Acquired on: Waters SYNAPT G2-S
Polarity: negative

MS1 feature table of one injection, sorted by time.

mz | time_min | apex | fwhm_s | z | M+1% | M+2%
796.577 | 10.65 | 5.5e2 | 9 | - | - | -
875.529 | 10.66 | 1.1e3 | 32 | - | - | -
449.303 | 10.66 | 8.0e2 | 38 | - | - | -
765.501 | 10.66 | 7.8e2 | 16 | - | - | -
863.515 | 10.66 | 7.3e2 | 11 | - | - | -
912.484 | 10.66 | 7.0e2 | 16 | - | - | -
692.376 | 10.66 | 6.4e2 | 26 | - | - | -
880.521 | 10.66 | 6.4e2 | 11 | - | - | -
674.366 | 10.66 | 5.9e2 | 28 | - | - | -
838.539 | 10.66 | 5.4e2 | 11 | - | - | -
758.499 | 10.66 | 5.3e2 | 7 | - | - | -
900.528 | 10.68 | 1.1e3 | 21 | - | - | -
793.500 | 10.68 | 9.3e2 | 33 | - | - | -
848.520 | 10.68 | 6.6e2 | 10 | - | - | -
780.558 | 10.68 | 6.4e2 | 22 | - | - | -
701.529 | 10.68 | 6.2e2 | 10 | - | - | -
803.626 | 10.68 | 5.8e2 | 10 | - | - | -
773.585 | 10.68 | 5.7e2 | 14 | - | - | -
878.548 | 10.68 | 5.3e2 | 11 | - | - | -
859.485 | 10.70 | 9.8e2 | 15 | - | - | -
609.323 | 10.70 | 7.5e2 | 13 | - | - | -
1011.484 | 10.70 | 7.3e2 | 42 | - | - | -
887.491 | 10.70 | 6.1e2 | 11 | - | - | -
887.468 | 10.70 | 4.7e2 | 10 | - | - | -
870.478 | 10.70 | 4.6e2 | 14 | - | - | -
868.527 | 10.71 | 1.4e3 | 12 | - | - | -
907.470 | 10.71 | 9.1e2 | 10 | - | - | -
801.552 | 10.71 | 8.9e2 | 24 | - | - | -
765.552 | 10.71 | 8.9e2 | 31 | - | - | -
889.505 | 10.71 | 7.5e2 | 9 | - | - | -
782.525 | 10.71 | 6.2e2 | 17 | - | - | -
913.568 | 10.73 | 1.3e3 | 49 | - | - | -
967.455 | 10.73 | 9.6e2 | 11 | 1 | 65 | -
664.381 | 10.73 | 7.6e2 | 73 | - | - | -
912.457 | 10.73 | 6.9e2 | 16 | - | - | -
745.411 | 10.73 | 6.8e2 | 34 | - | - | -
844.489 | 10.75 | 1.2e3 | 6 | - | - | -
845.429 | 10.75 | 1.2e3 | 9 | - | - | -
801.456 | 10.75 | 1.0e3 | 57 | - | - | -
824.538 | 10.75 | 8.9e2 | 8 | - | - | -
564.330 | 10.75 | 6.6e2 | 16 | - | - | -
886.490 | 10.75 | 6.2e2 | 24 | - | - | -
899.562 | 10.77 | 1.2e3 | 37 | - | - | -
936.460 | 10.77 | 9.9e2 | 28 | - | - | -
935.515 | 10.77 | 8.4e2 | 5 | - | - | -
887.442 | 10.77 | 7.8e2 | 17 | - | - | -
880.495 | 10.77 | 7.5e2 | 10 | - | - | -
840.436 | 10.77 | 6.6e2 | 18 | - | - | -
733.497 | 10.77 | 5.6e2 | 9 | - | - | -
716.576 | 10.77 | 4.2e2 | 6 | - | - | -
821.434 | 10.78 | 9.7e2 | 26 | - | - | -
793.512 | 10.78 | 9.4e2 | 11 | - | - | -
908.533 | 10.78 | 8.0e2 | 44 | - | - | -
936.450 | 10.78 | 7.7e2 | 18 | - | - | -
843.497 | 10.78 | 7.3e2 | 7 | - | - | -
566.345 | 10.78 | 6.0e2 | 29 | - | - | -
812.433 | 10.78 | 6.0e2 | 36 | - | - | -
770.532 | 10.78 | 5.6e2 | 10 | - | - | -
623.343 | 10.78 | 5.5e2 | 16 | - | - | -
906.526 | 10.78 | 5.4e2 | 8 | - | - | -
845.524 | 10.80 | 9.1e2 | 44 | - | - | -
861.501 | 10.80 | 7.8e2 | 16 | - | - | -
889.497 | 10.80 | 6.8e2 | 11 | 1 | 89 | -
886.472 | 10.80 | 6.0e2 | 7 | - | - | -
836.449 | 10.80 | 5.4e2 | 12 | - | - | -
821.513 | 10.83 | 1.3e3 | 11 | - | - | -
863.435 | 10.83 | 1.2e3 | 37 | - | - | -
892.460 | 10.83 | 1.2e3 | 16 | 1 | 58 | -
493.333 | 10.83 | 1.1e3 | 60 | - | - | -
874.549 | 10.83 | 1.1e3 | 44 | - | - | -
871.442 | 10.83 | 6.2e2 | 20 | - | - | -
807.493 | 10.85 | 1.2e3 | 9 | - | - | -
825.449 | 10.85 | 7.3e2 | 12 | - | - | -
967.432 | 10.86 | 9.8e2 | 25 | - | - | -
869.559 | 10.86 | 9.3e2 | 24 | - | - | -
728.560 | 10.86 | 9.1e2 | 19 | - | - | -
823.537 | 10.86 | 8.9e2 | 9 | - | - | -
906.499 | 10.86 | 8.5e2 | 33 | - | - | -
804.512 | 10.86 | 7.1e2 | 22 | - | - | -
858.616 | 10.86 | 7.0e2 | 18 | - | - | -
815.553 | 10.86 | 6.7e2 | 24 | - | - | -
765.378 | 10.86 | 5.4e2 | 8 | - | - | -
722.388 | 10.86 | 4.8e2 | 11 | - | - | -
743.604 | 10.86 | 4.6e2 | 9 | - | - | -
877.543 | 10.88 | 1.1e3 | 52 | - | - | -
968.543 | 10.88 | 1.1e3 | 9 | - | - | -
780.583 | 10.88 | 7.6e2 | 21 | - | - | -
746.387 | 10.88 | 6.8e2 | 17 | - | - | -
634.372 | 10.88 | 6.6e2 | 19 | - | - | -
761.531 | 10.90 | 1.2e3 | 23 | - | - | -
806.496 | 10.90 | 1.0e3 | 39 | - | - | -
535.303 | 10.90 | 4.9e2 | 15 | - | - | -
872.493 | 10.91 | 1.1e3 | 41 | - | - | -
779.510 | 10.91 | 1.1e3 | 29 | 1 | 76 | -
821.497 | 10.91 | 8.0e2 | 20 | - | - | -
885.625 | 10.91 | 7.7e2 | 11 | - | - | -
846.548 | 10.91 | 6.7e2 | 8 | - | - | -
604.360 | 10.91 | 5.8e2 | 5 | - | - | -
886.615 | 10.91 | 4.6e2 | 14 | - | - | -
848.517 | 10.93 | 9.3e2 | 10 | - | - | -
